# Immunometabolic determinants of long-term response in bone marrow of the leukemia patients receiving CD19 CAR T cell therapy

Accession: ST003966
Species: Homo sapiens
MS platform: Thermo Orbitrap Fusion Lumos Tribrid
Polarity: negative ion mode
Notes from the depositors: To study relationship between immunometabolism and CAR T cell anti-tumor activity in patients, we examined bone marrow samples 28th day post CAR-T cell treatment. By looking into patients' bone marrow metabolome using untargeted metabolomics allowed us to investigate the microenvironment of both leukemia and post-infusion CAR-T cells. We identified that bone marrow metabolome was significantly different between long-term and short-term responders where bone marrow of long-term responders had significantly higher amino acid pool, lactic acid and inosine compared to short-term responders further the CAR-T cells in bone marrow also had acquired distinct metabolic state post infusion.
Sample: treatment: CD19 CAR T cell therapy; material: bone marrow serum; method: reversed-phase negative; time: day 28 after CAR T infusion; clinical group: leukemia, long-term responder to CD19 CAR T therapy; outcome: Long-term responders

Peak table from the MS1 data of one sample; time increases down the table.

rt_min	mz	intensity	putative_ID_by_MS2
9.78	429.3013	7.5e6
9.78	475.3068	2.2e6	C28H43O6-
9.78	476.2785	1.6e6	C23H44NO7P [M-H]-
9.79	524.2784	4.7e6	LPE 22:6, C27H44NO7P [M-H]-
9.80	512.2996	6.2e6	LPC 14:0, C22H46NO7P [M+HCOO]-
9.80	452.2788	2.1e6
9.85	500.2785	1.3e7
9.85	453.3226	1.3e6	C26H45O6-
9.86	233.1547	2.1e6
9.89	476.2785	2.2e7	LPE 18:2, C23H44NO7P [M-H]-
9.89	544.2664	1.2e6
9.91	453.3226	1.5e6	C26H45O6-
9.91	221.1547	1.2e6
9.94	742.5400	2.2e6
9.99	538.3153	8.5e6
9.99	478.2941	2.4e6	C23H45NO7P-
10.03	313.2387	1.6e6
10.04	802.5608	2.4e7	C42H80NO8P [M+HCOO]-
10.04	828.5761	9.4e6
10.04	612.3314	6.0e6	LPC 22:6, C30H50NO7P [M+HCOO]-
10.04	854.5911	3.3e6	PC 38:4, C46H84NO8P [M+HCOO]-
10.04	747.5666	1.5e6
10.04	552.3099	1.2e6
10.05	830.5908	6.1e6	C43H82NO8P [M+CH3COO]-
10.05	826.5610	6.0e6
10.06	852.5761	2.2e6	PC 38:5, C46H82NO8P [M+HCOO]-
10.11	367.1584	1.3e7
10.11	502.2944	1.4e6
10.15	588.3312	2.3e7	LPC 20:4, C28H50NO7P [M+HCOO]-
10.15	528.3099	5.3e6	C27H47NO7P-
10.20	452.2788	6.2e6	LPE 16:0, C21H44NO7P [M-H]-
10.22	433.3326	2.4e7
10.22	479.3381	8.3e6
10.22	311.1689	3.1e6	C17H27O3S-
10.22	501.3201	1.7e6
10.23	250.1448	7.5e6
10.29	564.3309	5.0e7	LPC 18:2, C26H50NO7P [M+HCOO]-
10.30	504.3098	1.3e7	C25H47NO7P-
10.30	632.3191	1.4e6	C28H52NNaO11P-
10.30	554.3022	1.2e6
10.34	365.2696	2.7e6	C22H37O4-
10.35	478.2942	7.3e6	LPE 18:1, C23H46NO7P [M-H]-
10.37	193.9267	1.3e6
10.39	341.1970	2.9e6
10.39	249.1496	1.8e6	C15H21O3-
10.44	436.2838	1.3e6	C21H43NO6P-
10.45	568.3622	1.9e7
10.45	508.3410	5.4e6	C25H51NO7P-
10.49	341.2698	1.3e6
10.49	570.3683	1.3e6
10.52	147.9212	1.3e6
10.54	149.9369	1.2e6
10.58	298.9431	6.6e6
10.59	297.2073	4.0e6	C17H29O4-
10.63	517.3900	1.6e6
10.69	465.3587	1.2e6
10.78	590.3469	2.5e6	LPC 20:3, C28H52NO7P [M+HCOO]-
10.83	391.2854	1.4e6
11.03	379.1582	5.3e6
11.03	411.3486	2.1e6
11.03	134.8946	1.8e6
11.03	279.2328	1.6e6
11.10	173.0455	5.0e6	C7H9O5-
11.10	429.1954	4.2e6
11.10	359.2076	2.6e6
11.10	143.0714	2.2e6
11.10	245.1030	1.8e6	C11H17O6-
11.14	445.3328	6.3e6
11.16	367.2642	3.2e6
11.24	537.4163	8.7e6
11.26	467.3745	6.7e6	C28H51O5-
11.26	539.4317	3.1e6
11.26	182.9884	2.2e6	C3HF6O2-
11.27	391.0012	2.4e6
11.27	178.9937	2.3e6	C4HF6O-
11.27	397.2056	2.0e6
11.28	573.4527	1.9e6
11.36	467.3743	3.2e6
11.36	423.0080	2.6e6
11.36	465.0181	2.1e6
11.36	358.9948	1.9e6
11.36	339.0073	1.5e6
11.36	479.0339	1.2e6
11.36	308.9981	1.2e6
11.36	100.9336	1.9e7
11.36	115.9207	1.6e7
11.36	144.9234	1.4e7
11.36	539.4319	4.8e6	C32H59O6-
11.36	173.0455	4.1e6	C7H9O5-
11.36	447.3484	2.8e6
11.36	101.9337	2.3e6
11.36	433.0117	2.0e6
11.36	373.0103	2.0e6
11.36	116.9210	1.9e6
11.36	401.0051	1.9e6
11.36	418.9962	1.7e6
11.36	244.9082	1.5e6
11.36	431.0153	1.4e6
11.36	246.9052	1.4e6
11.36	387.0260	1.3e6
